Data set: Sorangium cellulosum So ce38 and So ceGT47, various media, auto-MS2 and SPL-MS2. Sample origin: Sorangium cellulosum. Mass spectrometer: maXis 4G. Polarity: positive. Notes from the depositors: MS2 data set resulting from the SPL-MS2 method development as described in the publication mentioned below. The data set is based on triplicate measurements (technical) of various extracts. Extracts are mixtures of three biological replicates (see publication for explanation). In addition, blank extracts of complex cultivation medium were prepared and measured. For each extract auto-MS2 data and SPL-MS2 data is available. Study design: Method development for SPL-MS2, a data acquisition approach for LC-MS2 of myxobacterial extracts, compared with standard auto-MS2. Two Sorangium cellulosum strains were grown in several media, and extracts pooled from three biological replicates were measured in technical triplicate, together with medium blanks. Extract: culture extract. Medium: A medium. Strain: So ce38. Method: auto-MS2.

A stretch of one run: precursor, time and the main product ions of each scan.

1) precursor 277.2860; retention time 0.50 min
+++, 25-100%: 261.0745, 239.1057. ++, 5-25%: 243.0652, 240.1075, 157.1341.

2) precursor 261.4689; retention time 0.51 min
+++, 25-100%: 243.0644, 231.0278, 157.1350.

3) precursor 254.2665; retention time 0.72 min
+++, 25-100%: 195.1132, 194.1288. ++, 5-25%: 237.1349, 196.1165, 167.1181. +, 0-5%: 220.1098, 168.1203, 166.1347.

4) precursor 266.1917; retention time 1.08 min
+++, 25-100%: 152.0573. ++, 5-25%: 153.0603.

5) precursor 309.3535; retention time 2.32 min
+++, 25-100%: 205.0973. ++, 5-25%: 206.1008, 204.1337, 201.1226, 187.1075, 177.1023, 173.1288, 163.0506. +, 0-5%: 303.2046, 228.1721, 190.0731, 183.1134, 177.0664, 174.1315, 162.0799.

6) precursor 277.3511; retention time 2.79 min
+++, 25-100%: 213.1232. ++, 5-25%: 254.1492, 226.1563, 214.1284. +, 0-5%: 272.1800.

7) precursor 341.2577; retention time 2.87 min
+++, 25-100%: 277.1891. ++, 5-25%: 278.6895, 278.1913, 257.1667, 253.1644, 236.1524.

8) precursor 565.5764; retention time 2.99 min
+++, 25-100%: 332.1946, 305.1443, 262.1635, 261.1592, 234.1086, 233.1645, 217.0816, 200.1031. ++, 5-25%: 461.2559, 460.2540, 433.1335, 432.2619, 349.2229, 341.1817, 333.1971, 314.1870, 313.1849, 306.1480, 288.1201, 287.1339, 270.1103, 235.1714, 235.1113, 234.1689, 227.0986, 216.0978, 185.1292, 183.0768.

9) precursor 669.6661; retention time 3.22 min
+++, 25-100%: 358.1716. ++, 5-25%: 457.2398, 359.1738, 341.1436, 261.1198, 226.1183, 213.1597. +, 0-5%: 537.3397, 513.7585, 458.2408, 447.2402, 409.2824, 393.2041, 392.8827, 360.1734, 342.1504, 340.1613, 335.2019, 325.1878, 315.6956, 312.2289, 311.1790, 245.0942, 244.0925, 243.1064, 227.1212, 198.1226, 185.1638.

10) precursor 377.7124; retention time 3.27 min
+++, 25-100%: 243.0878. ++, 5-25%: 359.1337, 244.0909. +, 0-5%: 360.1376, 316.1276, 314.1836, 297.1559, 285.0944, 245.0912, 240.1343, 228.1342, 226.0610, 216.0761, 214.1186, 213.1232, 200.0821, 198.0660, 172.0866.

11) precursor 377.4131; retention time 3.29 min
+++, 25-100%: 243.0875. ++, 5-25%: 359.1338, 244.0895. +, 0-5%: 360.1384, 341.1241, 328.7058, 316.1280, 314.1814, 297.0951, 288.1328, 245.0921, 240.1339, 216.0774, 200.0824, 199.0694, 198.0660, 172.0864.

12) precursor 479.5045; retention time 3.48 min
+++, 25-100%: 254.1227, 253.1186, 227.1754, 199.1808. ++, 5-25%: 390.2373, 277.1565, 250.1618, 249.1599, 236.0913, 228.1772, 200.1847. +, 0-5%: 366.2018, 278.1562, 211.1410.

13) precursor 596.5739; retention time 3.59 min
+++, 25-100%: 481.2748, 436.2550, 382.2068, 367.2328, 339.2379, 268.1651, 240.1695. ++, 5-25%: 579.3102, 482.2786, 479.2522, 464.2493, 453.2794, 437.2561, 419.2283, 368.2354, 365.1801, 354.2146, 340.2397, 337.1866, 322.2116, 310.2142, 269.1665, 231.1141, 230.1137, 214.1176, 213.0870, 211.1430, 155.0826.

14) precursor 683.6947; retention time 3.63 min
+++, 25-100%: 358.1711, 226.1180. ++, 5-25%: 457.2398, 359.1736, 341.1445, 261.1190, 255.0649, 227.1745, 227.1223, 199.1807. +, 0-5%: 568.3035, 458.2403, 426.2704, 360.1742, 355.1968, 342.1459, 327.2000, 326.2432, 262.1253, 244.0932, 243.1099, 242.1127, 228.1790, 226.0829, 203.1015, 199.1267, 198.1247.

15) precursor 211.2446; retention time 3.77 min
+++, 25-100%: 194.1183, 183.1494, 154.0754. ++, 5-25%: 209.1269, 184.1516.

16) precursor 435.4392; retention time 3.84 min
+++, 25-100%: 247.1442, 219.1489. ++, 5-25%: 359.8752, 322.1880, 248.1462, 220.1526, 199.1438, 189.1238, 171.1505. +, 0-5%: 425.7346, 408.7097, 360.2114, 215.1414.

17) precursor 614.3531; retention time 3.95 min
+++, 25-100%: 541.3318, 428.2489, 412.2176, 410.2387, 329.1809, 313.1503, 295.1406, 276.1189, 259.0916, 258.1084, 216.0976, 213.1601, 185.1647. ++, 5-25%: 542.3340, 540.2757, 525.3002, 513.3398, 429.2480, 426.2344, 418.2367, 384.2239, 375.1854, 357.1769, 317.2161, 300.1907, 282.1824, 241.0828, 228.1347.

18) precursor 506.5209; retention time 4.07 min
+++, 25-100%: 247.1439, 219.1496. ++, 5-25%: 347.2134, 346.2113, 261.1612, 260.1602, 248.1469, 220.1522, 199.1421, 171.1120, 161.0929. +, 0-5%: 417.2458, 328.2000, 301.1895, 249.1495.

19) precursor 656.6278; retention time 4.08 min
+++, 25-100%: 542.3381, 541.3327, 428.2504, 410.2376, 329.1815, 216.0985, 213.1600, 185.1656. ++, 5-25%: 524.3135, 515.3448, 514.3429, 513.3380, 497.3219, 470.2601, 442.2638, 429.2519, 411.2420, 400.2547, 382.2418, 339.1664, 330.1817, 317.2161, 311.1698, 300.1908, 299.2066, 284.1613, 242.1500, 229.1549.

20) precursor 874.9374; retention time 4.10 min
+++, 25-100%: 856.4731, 770.4467, 769.4430, 751.4334, 741.4478, 662.3334, 657.3616, 656.3587, 652.3649, 638.3490, 599.3391, 561.2874, 557.2910, 542.3167, 539.2806, 462.2185, 444.2067, 443.2488, 429.2348, 413.2741, 395.2641, 357.1763, 330.1654, 315.2105, 314.2065, 296.1957, 213.1595, 201.1239.

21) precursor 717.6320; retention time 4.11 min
+++, 25-100%: 506.2427, 505.2397, 226.1184. ++, 5-25%: 507.2434, 488.2126, 408.1866, 390.1765, 341.1435, 340.1609, 227.1211. +, 0-5%: 604.3073, 599.3368, 552.3116, 489.2173, 487.2275, 471.1837, 460.2198, 409.1895, 391.1608, 374.1335, 358.1718, 356.1245, 312.1659, 280.1286, 243.1082, 213.1601, 198.1239, 166.0865.

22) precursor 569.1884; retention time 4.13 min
+++, 25-100%: 477.2406, 476.7395, 455.2123, 356.1443, 257.1245, 227.1022. ++, 5-25%: 498.2657, 477.7416, 468.2324, 467.7333, 456.2153, 437.7482, 427.2186, 426.7166, 426.2137, 417.7114, 417.2099, 385.1812, 368.1559, 367.1736, 358.1599, 357.1467, 350.1431, 259.0917, 249.0971, 239.1140, 199.1077, 157.1340.

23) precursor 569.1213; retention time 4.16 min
+++, 25-100%: 477.2407, 476.7396, 356.1447, 257.1248. ++, 5-25%: 498.2645, 478.2468, 477.7410, 468.2341, 467.7349, 456.2151, 455.2131, 427.2174, 426.2163, 417.2095, 385.1815, 368.1555, 367.1731, 358.1607, 357.1477, 350.1465, 345.8615, 259.0924, 258.1274, 249.0979, 239.1141, 227.1027, 199.1083, 157.1335.

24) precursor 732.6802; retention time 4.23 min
+++, 25-100%: 514.3214, 429.2326, 316.1500. ++, 5-25%: 682.0129, 643.3629, 625.3519, 543.3179, 542.3167, 531.2808, 530.2837, 528.2932, 513.2718, 512.2728, 506.2444, 496.3090, 492.3140, 430.2366, 417.1974, 412.2241, 411.2236, 401.2385, 399.1863, 317.1539, 314.2073, 227.1765, 215.1395, 199.1806, 191.1032.

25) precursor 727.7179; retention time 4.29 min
+++, 25-100%: 444.2441. ++, 5-25%: 639.3909, 638.3878, 544.3151, 543.3130, 540.3195, 539.3180, 465.7299, 446.2461, 445.2475, 426.2347, 414.2324, 398.2385, 356.1982, 355.1964, 327.2016, 297.1949, 284.1985, 256.1284, 238.1198, 199.1082, 185.1297. +, 0-5%: 610.3934, 542.3096, 482.2909, 347.1917, 313.1502, 213.1236.

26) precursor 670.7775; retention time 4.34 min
+++, 25-100%: 397.2811, 298.2122, 274.1400, 227.1755. ++, 5-25%: 398.2830, 373.2076, 370.2895, 369.2852, 299.2152, 275.1432, 228.1791, 199.1803, 199.1085. +, 0-5%: 592.3161, 591.3112, 494.3345, 444.2422, 405.7593, 395.2635, 391.7433, 374.2127, 312.1917, 300.2186, 284.1962, 276.1450, 256.1283, 200.1833, 177.0879.

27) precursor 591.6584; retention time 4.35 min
+++, 25-100%: 260.1245. ++, 5-25%: 407.1915, 261.1271, 242.1132, 185.1289. +, 0-5%: 429.2486, 408.1949, 332.1955, 302.1499, 287.1751, 262.1293, 245.1284, 217.1344, 155.0822.

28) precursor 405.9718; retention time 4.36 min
+++, 25-100%: 213.1238. ++, 5-25%: 341.2182, 311.2066, 300.1906, 260.1239, 258.1433, 254.1494, 242.1859, 240.1345, 214.1257, 187.1082, 171.1142, 159.1132. +, 0-5%: 343.2247, 342.2194, 339.2034, 332.1966, 282.1824, 261.1261, 243.1885, 226.1560, 209.1283, 208.1441, 183.1499, 160.1176.

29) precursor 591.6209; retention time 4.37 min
+++, 25-100%: 260.1242. ++, 5-25%: 408.1949, 407.1920, 405.7581, 261.1273, 242.1137, 185.1284. +, 0-5%: 486.2686, 433.1135, 429.2480, 409.1970, 406.2593, 389.1821, 344.1601, 333.1986, 332.1960, 302.1496, 287.1742, 262.1286, 245.1285, 217.1345, 155.0829.

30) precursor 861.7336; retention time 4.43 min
+++, 25-100%: 530.2552. ++, 5-25%: 772.3958, 678.3260, 677.3235, 644.3364, 532.2571, 531.2584, 513.2281, 441.2073, 313.1495, 242.1135. +, 0-5%: 844.4257, 773.4006, 679.3286, 645.3391, 626.3257, 573.3015, 514.2319, 512.2454, 460.2175, 442.2111, 426.2325, 330.1762, 302.1515, 295.1420, 285.1538, 271.0602, 218.1137.

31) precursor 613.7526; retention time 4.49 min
+++, 25-100%: 298.2124, 227.1757, 217.1184. ++, 5-25%: 398.2830, 397.2794, 370.2882, 369.2852, 316.1859, 299.2154, 228.1795, 218.1215, 199.1806. +, 0-5%: 561.7971, 508.0077, 474.9047, 415.2227, 399.2815, 395.2668, 375.2082, 374.8680, 312.1936, 284.1966, 253.1914, 239.1742, 219.1240, 200.1824, 197.1274, 185.1295.

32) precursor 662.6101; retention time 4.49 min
+++, 25-100%: 478.2283, 331.1606. ++, 5-25%: 479.2345, 332.1940, 332.1638, 313.1504, 242.1144, 234.1102. +, 0-5%: 574.3034, 573.3034, 549.2623, 486.2648, 460.2187, 426.2328, 389.1802, 344.1590, 333.1686, 314.1494, 302.1511, 298.2121, 287.1736, 282.1774, 235.1054, 217.1340, 185.1283, 177.0884, 155.0824.

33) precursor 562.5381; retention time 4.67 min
+++, 25-100%: 334.1752, 229.1183, 187.1078. ++, 5-25%: 474.9181, 470.9188, 466.0179, 437.7367, 435.7524, 414.7372, 388.1476, 381.2838, 376.1875, 359.1964, 338.1693, 335.1749, 330.1832, 246.1313, 245.1291, 235.1104, 230.1234, 217.1370, 202.1273, 201.1227, 172.1075. +, 0-5%: 559.2987, 552.7896, 450.2484, 319.1775.

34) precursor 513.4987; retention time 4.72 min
+++, 25-100%: 298.2123, 283.1446, 227.1750, 199.1804. ++, 5-25%: 397.2835, 369.2840, 311.1372, 299.2150, 284.1975, 284.1433, 254.1488, 253.2154, 228.1791, 217.1945, 215.1382, 203.1400, 200.1843. +, 0-5%: 370.2891, 327.2512, 286.1775, 277.1542, 249.1591, 235.2041, 185.1277, 171.1137.

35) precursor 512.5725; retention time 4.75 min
+++, 25-100%: 298.2125, 227.1756, 199.1807. ++, 5-25%: 397.2799, 369.2855, 299.2151, 284.1958, 228.1797, 200.1845. +, 0-5%: 476.2481, 470.2999, 456.2884, 450.8824, 408.2105, 371.2924, 370.2884, 327.2549, 300.2159, 286.1784, 285.2000, 283.1434, 253.1895, 217.1955, 215.1380, 214.1573, 186.1348, 185.1278, 171.1139.

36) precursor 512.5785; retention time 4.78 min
+++, 25-100%: 298.2122, 227.1752, 199.1810. ++, 5-25%: 397.2791, 369.2852, 300.1924, 299.2154, 284.1954, 228.1787, 215.1389, 200.1828. +, 0-5%: 491.2548, 465.7481, 442.7708, 437.7380, 426.2578, 398.2835, 370.2898, 361.6823, 356.7180, 327.2514, 287.1807, 283.1412, 281.2231, 217.1967, 213.1219, 185.1274.

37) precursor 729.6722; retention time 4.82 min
+++, 25-100%: 630.3223, 525.3009, 454.2652, 426.2698, 426.2332, 355.1974, 327.2013, 298.1742, 256.1288. ++, 5-25%: 711.3801, 631.3276, 554.3542, 551.9012, 526.3021, 497.3049, 480.2759, 455.2676, 427.2694, 382.2085, 356.2015, 329.1821, 311.1708, 277.1374, 276.1337, 258.1469, 213.1597, 199.1073, 197.1284.

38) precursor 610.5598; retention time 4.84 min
+++, 25-100%: 392.1808, 227.1028. ++, 5-25%: 463.2173, 393.1831, 374.1689, 295.1286, 277.1174, 228.1057, 219.1125, 199.1074. +, 0-5%: 592.2735, 464.2184, 445.2076, 394.1855, 350.1689, 316.1656, 311.1716, 298.1369, 296.1310, 278.1210, 276.1439, 263.1028, 259.1086, 245.1307, 231.1128, 191.1191, 169.0972, 166.0868.

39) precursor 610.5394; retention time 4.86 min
+++, 25-100%: 392.1808, 227.1024. ++, 5-25%: 463.2173, 394.1879, 393.1847, 380.7094, 295.1289, 277.1184, 219.1124, 199.1081, 191.1183. +, 0-5%: 604.9899, 557.3083, 513.7864, 491.9047, 464.2202, 455.9190, 432.2126, 417.2111, 416.9053, 382.2033, 374.1745, 296.1363, 278.1213, 228.1049, 213.1258.

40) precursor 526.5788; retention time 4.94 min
+++, 25-100%: 417.7243, 417.2227, 374.1703, 347.1918, 227.1025, 199.1076, 191.1179. ++, 5-25%: 518.2940, 487.2528, 460.2735, 459.2581, 418.2253, 408.2180, 381.7041, 375.1717, 373.2000, 372.7001, 364.1957, 363.6939, 298.1383, 277.1166, 249.1244, 242.1855, 240.1345, 233.1642, 228.1055, 219.1133, 201.0866.

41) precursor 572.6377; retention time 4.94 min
+++, 25-100%: 261.1597, 213.1238. ++, 5-25%: 312.1906, 262.1632, 233.1649, 214.1265. +, 0-5%: 457.2784, 417.7238, 417.2222, 360.2271, 358.2128, 342.2186, 313.1971, 245.1301, 234.1682, 215.1287, 197.1302.

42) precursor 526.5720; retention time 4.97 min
+++, 25-100%: 417.7236, 417.2226, 374.1707, 227.1025, 191.1177. ++, 5-25%: 518.2968, 487.2523, 460.2760, 459.2574, 418.2244, 416.9082, 390.2030, 381.7044, 375.1729, 372.7007, 363.6915, 347.1935, 298.1407, 277.1201, 261.1641, 249.1224, 242.1863, 240.1364, 233.1645, 228.1068, 219.1136, 201.0862, 199.1078.

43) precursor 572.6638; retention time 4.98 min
+++, 25-100%: 261.1600, 213.1236. ++, 5-25%: 262.1619, 233.1651, 214.1270. +, 0-5%: 457.2767, 360.2263, 358.2147, 312.1920, 245.1283, 234.1691, 197.1276.

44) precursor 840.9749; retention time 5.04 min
+++, 25-100%: 444.2442, 298.2123. ++, 5-25%: 751.4683, 652.4016, 543.3115, 445.2469, 397.2790, 369.2857, 356.2008, 355.1970, 327.2016, 299.2156, 227.1755. +, 0-5%: 752.4706, 615.3512, 614.3486, 572.3414, 530.7587, 525.3024, 447.2580, 446.2505, 426.2337, 420.7613, 395.2639, 347.1931, 256.1291, 199.1801, 199.1070.

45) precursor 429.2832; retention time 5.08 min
+++, 25-100%: 401.2281, 369.2253, 254.1604, 237.1357, 217.1337, 213.1237. ++, 5-25%: 383.2144, 352.1956, 307.6774, 272.1693, 255.1640, 246.1311, 245.1257, 218.1354, 214.1270, 212.1400, 195.1122, 194.1298, 185.1028.

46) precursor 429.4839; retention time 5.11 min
+++, 25-100%: 401.2297, 369.2245, 254.1609, 245.1289, 217.1335, 213.1238. ++, 5-25%: 402.2313, 384.2030, 383.2196, 373.2357, 370.2278, 356.2057, 355.7002, 352.1981, 272.1667, 255.1642, 246.1310, 238.1352, 237.1350, 234.1434, 218.1383, 214.1271, 212.1403, 195.1118, 194.1303, 185.1040, 157.1092.

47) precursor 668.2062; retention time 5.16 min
+++, 25-100%: 393.1843, 392.1800, 227.1024. ++, 5-25%: 463.2180, 394.1832, 374.1699, 373.1880, 298.1392, 295.1291, 277.1177, 276.1326, 258.1241, 205.0976, 199.1085, 177.1032. +, 0-5%: 660.8256, 649.3020, 502.2296, 464.2219, 429.2379, 278.1166, 228.1057.

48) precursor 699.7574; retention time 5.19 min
+++, 25-100%: 609.8080, 607.7960, 607.2953, 536.7747, 536.2749. ++, 5-25%: 646.2921, 610.8131, 610.3088, 608.2973, 599.2848, 598.7859, 598.2916, 541.7670, 541.2690, 537.2755, 527.2687, 518.2344, 479.7314, 468.2322, 467.7344, 466.5708, 455.2129, 417.2101, 356.1435, 332.1969, 227.1024, 199.1084, 185.1283.

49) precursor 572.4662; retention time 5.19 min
+++, 25-100%: 261.1599, 213.1237. ++, 5-25%: 233.1644, 214.1271. +, 0-5%: 536.7776, 536.2750, 467.7363, 457.2812, 360.2247, 358.2119, 342.1850, 326.2057, 315.2028, 313.1959, 312.1910, 262.1624, 245.1305, 234.1687, 217.1361, 215.1280, 212.7952, 211.1423, 197.1297, 183.1497.

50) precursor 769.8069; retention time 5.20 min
+++, 25-100%: 373.2077, 298.2123. ++, 5-25%: 473.2825, 472.2763, 397.2802, 375.2127, 374.2100, 369.2858, 227.1751, 199.1088. +, 0-5%: 751.4656, 652.4016, 543.3166, 398.2831, 395.2652, 370.2874, 355.1987, 299.2165, 261.1582, 233.1636, 213.1224.

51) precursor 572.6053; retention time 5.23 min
+++, 25-100%: 261.1594, 233.1644, 213.1236. ++, 5-25%: 312.1899, 214.1267. +, 0-5%: 458.2827, 417.2246, 360.2253, 358.2134, 262.1628, 245.1280, 234.1674, 217.1378, 215.1293, 213.1585, 197.1291.
